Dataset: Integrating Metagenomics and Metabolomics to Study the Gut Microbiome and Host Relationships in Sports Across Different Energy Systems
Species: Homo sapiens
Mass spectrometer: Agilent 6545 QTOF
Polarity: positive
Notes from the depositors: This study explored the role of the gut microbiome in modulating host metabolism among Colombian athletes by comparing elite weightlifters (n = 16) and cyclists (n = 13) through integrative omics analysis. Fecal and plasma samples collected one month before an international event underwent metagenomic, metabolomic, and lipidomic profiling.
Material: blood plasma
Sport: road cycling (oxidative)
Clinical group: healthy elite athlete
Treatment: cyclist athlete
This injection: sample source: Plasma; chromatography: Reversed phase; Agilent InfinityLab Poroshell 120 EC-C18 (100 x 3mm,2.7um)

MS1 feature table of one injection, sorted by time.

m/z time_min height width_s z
139.112 17.54 4.1e3 6 -
447.347 17.54 3.1e3 7 -
97.065 17.54 2.9e3 5 -
81.070 17.54 2.8e3 11 -
699.597 17.54 2.7e3 61 1
265.253 17.54 2.7e3 7 -
865.490 17.54 2.6e3 32 -
279.159 17.54 2.6e3 5 -
137.132 17.54 2.2e3 5 -
683.641 17.54 1.7e3 8 -
740.675 17.54 1.6e3 12 -
230.249 17.56 1.8e3 7 -
383.330 17.56 1.5e3 5 -
107.049 17.57 1.6e3 13 -
868.513 17.57 1.5e3 5 -
682.635 17.59 3.6e3 11 -
398.342 17.59 3.2e3 9 -
468.389 17.59 1.9e3 9 -
920.457 17.61 4.5e3 33 1
764.596 17.61 2.8e3 29 -
976.494 17.61 1.9e3 10 -
972.466 17.62 4.1e3 29 -
865.527 17.62 2.8e3 36 -
102.091 17.62 2.0e3 8 -
777.581 17.62 1.8e3 9 -
403.241 17.64 8.8e3 5 -
347.178 17.64 4.4e3 5 -
898.462 17.64 2.0e3 16 -
773.654 17.66 3.5e3 7 -
706.586 17.66 2.6e3 15 -
728.521 17.66 2.4e3 25 -
944.469 17.66 1.8e3 18 -
393.320 17.66 1.3e3 7 -
754.572 17.67 3.5e3 40 1
793.053 17.67 2.5e3 24 -
874.553 17.67 1.9e3 17 -
775.636 17.67 1.4e3 6 -
674.527 17.69 4.3e3 12 -
973.470 17.69 3.1e3 25 -
791.624 17.69 2.5e3 35 -
670.468 17.69 2.4e3 5 -
703.506 17.69 2.2e3 5 -
580.501 17.69 2.0e3 5 -
825.657 17.69 2.0e3 15 -
297.083 17.69 2.0e3 6 -
733.616 17.69 1.7e3 12 -
909.544 17.69 1.7e3 9 -
854.288 17.69 1.5e3 8 -
338.378 17.71 6.6e3 28 -
798.634 17.71 4.8e3 31 -
822.584 17.71 3.3e3 13 -
221.085 17.71 2.9e3 13 -
850.560 17.71 2.3e3 22 -
765.526 17.71 2.2e3 10 -
858.596 17.71 2.1e3 22 1
719.539 17.71 1.9e3 27 -
578.487 17.71 1.9e3 9 -
692.564 17.71 1.5e3 5 -
341.018 17.72 4.0e3 18 -
872.540 17.72 4.0e3 23 1
371.102 17.72 3.8e3 5 -
775.604 17.72 3.8e3 148 -
223.064 17.72 3.3e3 18 -
184.088 17.72 3.2e3 22 -
596.498 17.72 2.3e3 7 -
876.568 17.72 1.7e3 13 -
946.475 17.72 1.5e3 8 -
149.045 17.74 8.3e3 13 -
824.556 17.74 7.4e3 22 -
121.064 17.74 2.8e3 72 -
865.518 17.74 2.4e3 6 -
836.668 17.74 2.3e3 22 -
557.096 17.74 1.8e3 5 -
712.547 17.74 1.8e3 17 -
717.590 17.74 1.8e3 32 -
342.018 17.74 1.7e3 11 -
184.111 17.74 1.4e3 15 -
816.589 17.76 7.2e3 21 1
121.028 17.76 4.1e3 6 -
778.575 17.76 3.5e3 15 -
755.542 17.76 3.1e3 55 -
681.996 17.76 1.8e3 4 -
391.285 17.77 4.7e3 9 -
147.066 17.77 4.1e3 15 -
62.929 17.77 3.3e3 33 -
801.620 17.77 2.6e3 21 -
792.672 17.77 2.2e3 21 -
823.605 17.77 2.0e3 14 -
413.267 17.77 2.0e3 5 -
756.669 17.77 1.9e3 8 -
708.544 17.77 1.9e3 22 -
627.535 17.77 1.9e3 14 -
831.630 17.77 1.8e3 7 -
789.562 17.79 4.4e3 24 -
824.607 17.79 3.1e3 26 -
149.058 17.79 2.9e3 18 -
848.649 17.79 2.3e3 22 -
755.607 17.79 2.2e3 31 -
740.523 17.79 2.0e3 20 -
826.601 17.79 1.9e3 16 -
790.619 17.80 7.6e3 32 -
822.635 17.80 5.5e3 27 -
659.482 17.80 5.1e3 7 2
826.550 17.80 2.6e3 30 -
835.663 17.80 2.5e3 45 -
765.560 17.80 2.5e3 30 -
849.546 17.80 2.4e3 20 -
777.581 17.80 1.9e3 10 -
857.586 17.80 1.8e3 5 -
841.631 17.80 1.7e3 9 -
815.571 17.80 1.7e3 6 -
816.698 17.80 1.4e3 16 -
820.617 17.82 8.8e3 27 -
825.560 17.82 4.0e3 26 -
253.253 17.82 3.2e3 10 -
824.651 17.82 3.1e3 135 -
748.613 17.82 2.4e3 22 -
753.578 17.82 2.4e3 26 -
740.557 17.82 2.4e3 28 -
721.585 17.82 2.2e3 49 -
812.744 17.82 2.1e3 9 -
844.621 17.82 1.9e3 12 -
924.483 17.82 1.8e3 14 -
743.656 17.82 1.5e3 16 -
312.327 17.84 6.6e3 7 -
807.637 17.84 6.0e3 8 -
846.542 17.84 3.2e3 26 1
889.525 17.84 2.9e3 38 -
801.544 17.84 2.4e3 20 -
720.589 17.84 2.0e3 23 -
585.376 17.84 1.9e3 6 -
801.611 17.84 1.7e3 7 -
792.707 17.84 1.6e3 11 -
281.248 17.85 7.6e3 8 -
823.541 17.85 5.1e3 32 -
822.597 17.85 3.0e3 24 -
890.521 17.85 2.6e3 23 -
263.238 17.85 2.6e3 10 -
816.638 17.85 2.5e3 34 -
840.631 17.85 2.2e3 31 -
844.522 17.85 2.2e3 17 -
121.101 17.85 1.9e3 32 -
59.931 17.87 5.7e3 23 -
429.089 17.87 4.4e3 8 -
707.543 17.87 4.3e3 32 -
823.640 17.87 3.2e3 139 -
910.511 17.87 2.4e3 23 -
177.112 17.87 2.3e3 24 -
850.574 17.87 2.0e3 10 -
84.946 17.89 6.3e3 20 -
371.102 17.89 5.4e3 6 -
90.933 17.89 3.3e3 12 -
115.964 17.89 3.2e3 32 -
764.523 17.89 2.8e3 11 -
770.675 17.89 2.6e3 8 -
952.482 17.89 2.5e3 16 -
117.091 17.89 2.3e3 19 -
928.481 17.89 2.3e3 17 -
485.357 17.89 2.0e3 29 -
336.327 17.89 1.9e3 17 -
749.529 17.89 1.9e3 17 -
888.517 17.90 5.0e3 19 -
799.031 17.90 4.6e3 19 2
75.962 17.90 2.6e3 26 -
874.499 17.90 2.5e3 14 -
1034.429 17.90 2.5e3 13 1
1010.428 17.90 2.4e3 11 -
100.976 17.90 2.2e3 19 -
233.175 17.90 1.6e3 10 -
59.050 17.92 4.3e3 27 -
800.578 17.92 2.2e3 8 -
321.316 17.92 2.1e3 16 -
763.631 17.92 2.1e3 10 -
103.955 17.92 2.0e3 25 -
960.424 17.92 1.9e3 19 -
872.494 17.92 1.9e3 7 -
814.044 17.94 2.3e3 12 -
192.857 17.94 2.1e3 10 -
803.539 17.94 1.6e3 12 -
1012.427 17.94 1.4e3 5 -
250.863 17.95 6.8e3 12 -
102.955 17.95 4.0e3 25 -
575.504 17.95 2.6e3 49 -
86.941 17.95 2.4e3 30 -
324.792 17.95 2.4e3 12 -
494.714 17.95 2.3e3 14 -
151.871 17.95 2.3e3 12 -
493.712 17.95 2.3e3 8 -
148.868 17.95 2.2e3 12 -
1033.429 17.95 1.9e3 8 -
891.524 17.95 1.8e3 14 -
912.520 17.95 1.5e3 7 -
98.982 17.97 6.8e3 25 -
98.972 17.97 5.9e3 13 -
252.858 17.97 4.8e3 12 -
118.967 17.97 4.6e3 21 -
798.561 17.97 4.0e3 8 -
74.938 17.97 3.7e3 27 -
812.035 17.97 2.8e3 19 2
149.876 17.97 2.6e3 12 -
